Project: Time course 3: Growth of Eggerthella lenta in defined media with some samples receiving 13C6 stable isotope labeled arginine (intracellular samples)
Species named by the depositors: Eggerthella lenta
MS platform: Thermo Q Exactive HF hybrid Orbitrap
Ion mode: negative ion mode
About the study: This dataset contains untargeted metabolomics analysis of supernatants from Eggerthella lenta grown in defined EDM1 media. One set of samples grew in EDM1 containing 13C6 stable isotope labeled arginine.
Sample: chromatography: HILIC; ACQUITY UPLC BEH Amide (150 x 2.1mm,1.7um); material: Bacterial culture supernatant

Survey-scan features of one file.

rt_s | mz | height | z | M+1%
136 | 319.8568 | 9.0e3 | - | -
136 | 383.8477 | 8.8e3 | - | -
136 | 185.0933 | 8.6e3 | - | -
136 | 100.9049 | 7.6e3 | - | -
136 | 366.8701 | 7.2e3 | - | -
137 | 91.0204 | 3.9e4 | - | -
137 | 190.9791 | 2.3e4 | - | -
137 | 146.9729 | 1.7e4 | - | -
137 | 328.8287 | 1.1e4 | - | -
137 | 116.9526 | 9.8e3 | - | -
137 | 177.9131 | 8.7e3 | - | -
137 | 100.9150 | 7.1e3 | - | -
137 | 61.9977 | 3.2e4 | - | -
137 | 113.0087 | 2.1e4 | - | -
137 | 102.9334 | 9.4e3 | - | -
137 | 153.8686 | 9.0e3 | - | -
137 | 359.8778 | 8.1e3 | - | -
138 | 100.9461 | 1.8e4 | - | -
138 | 467.8032 | 1.4e4 | - | -
138 | 331.9328 | 1.3e4 | - | -
138 | 330.8078 | 1.3e4 | - | -
138 | 511.7931 | 1.2e4 | - | -
138 | 251.0596 | 1.1e4 | - | -
139 | 112.9627 | 2.3e4 | - | -
139 | 212.0160 | 2.0e4 | - | -
139 | 231.9454 | 1.7e4 | - | -
139 | 235.9085 | 1.2e4 | - | -
139 | 214.8217 | 1.2e4 | - | -
139 | 260.9164 | 1.1e4 | - | -
139 | 118.0047 | 1.0e4 | - | -
139 | 149.9368 | 8.7e3 | - | -
139 | 213.8738 | 8.4e3 | - | -
140 | 201.9327 | 1.1e4 | - | -
140 | 117.9250 | 9.6e3 | - | -
140 | 348.8705 | 7.2e3 | - | -
141 | 378.8106 | 1.0e4 | - | -
142 | 195.8945 | 1.0e4 | - | -
142 | 158.9392 | 9.6e3 | - | -
142 | 173.9216 | 8.1e3 | - | -
142 | 100.9260 | 1.5e4 | - | -
142 | 356.1718 | 1.1e4 | - | -
142 | 250.9202 | 1.1e4 | - | -
142 | 263.8543 | 9.5e3 | - | -
142 | 342.8360 | 8.8e3 | - | -
142 | 206.9728 | 8.3e3 | - | -
142 | 116.0378 | 7.3e3 | - | -
144 | 258.8192 | 1.6e4 | - | -
144 | 239.8519 | 1.2e4 | - | -
144 | 168.9895 | 1.2e4 | - | -
144 | 186.1138 | 1.0e4 | - | -
144 | 91.0302 | 9.9e3 | - | -
144 | 176.0388 | 7.9e3 | - | -
145 | 190.9184 | 1.9e4 | - | -
145 | 231.9183 | 1.7e4 | - | -
145 | 212.0635 | 1.4e4 | - | -
145 | 112.9810 | 1.4e4 | - | -
145 | 145.0700 | 1.2e4 | - | -
145 | 220.8732 | 1.0e4 | - | -
145 | 186.8642 | 9.5e3 | - | -
145 | 101.9809 | 7.6e3 | - | -
145 | 317.8305 | 4.7e4 | 1 | 18
145 | 223.8395 | 1.1e4 | - | -
145 | 294.1796 | 1.0e4 | - | -
145 | 385.8463 | 1.0e4 | - | -
145 | 213.0733 | 8.9e3 | - | -
145 | 251.0595 | 7.3e3 | - | -
145 | 261.8510 | 7.2e3 | - | -
146 | 136.8946 | 1.1e4 | - | -
146 | 338.8307 | 9.0e3 | - | -
146 | 116.9305 | 8.7e3 | - | -
146 | 319.8889 | 7.1e3 | - | -
147 | 279.8570 | 1.4e4 | - | -
147 | 305.8610 | 1.1e4 | - | -
147 | 216.8539 | 9.3e3 | - | -
148 | 359.8776 | 9.6e3 | - | -
148 | 321.9039 | 1.8e4 | - | -
148 | 385.8736 | 1.3e4 | - | -
148 | 101.9411 | 1.1e4 | - | -
148 | 343.8205 | 9.6e3 | - | -
148 | 192.8904 | 9.3e3 | - | -
148 | 201.9326 | 7.7e3 | - | -
149 | 100.9534 | 2.3e4 | - | -
150 | 297.8694 | 2.0e4 | - | -
150 | 213.8794 | 1.7e4 | - | -
150 | 190.9385 | 1.6e4 | - | -
150 | 357.8806 | 1.5e4 | - | -
150 | 264.9475 | 1.5e4 | - | -
150 | 261.8134 | 1.2e4 | - | -
150 | 102.9336 | 9.7e3 | - | -
150 | 112.0041 | 9.5e3 | - | -
150 | 210.0594 | 9.4e3 | - | -
150 | 276.0177 | 8.9e3 | - | -
150 | 185.0933 | 7.9e3 | - | -
151 | 231.9953 | 2.4e4 | - | -
151 | 299.8664 | 2.2e4 | - | -
151 | 231.8713 | 2.0e4 | - | -
151 | 241.9136 | 1.4e4 | - | -
151 | 253.8270 | 1.3e4 | - | -
151 | 372.8084 | 1.2e4 | - | -
151 | 146.9317 | 1.1e4 | - | -
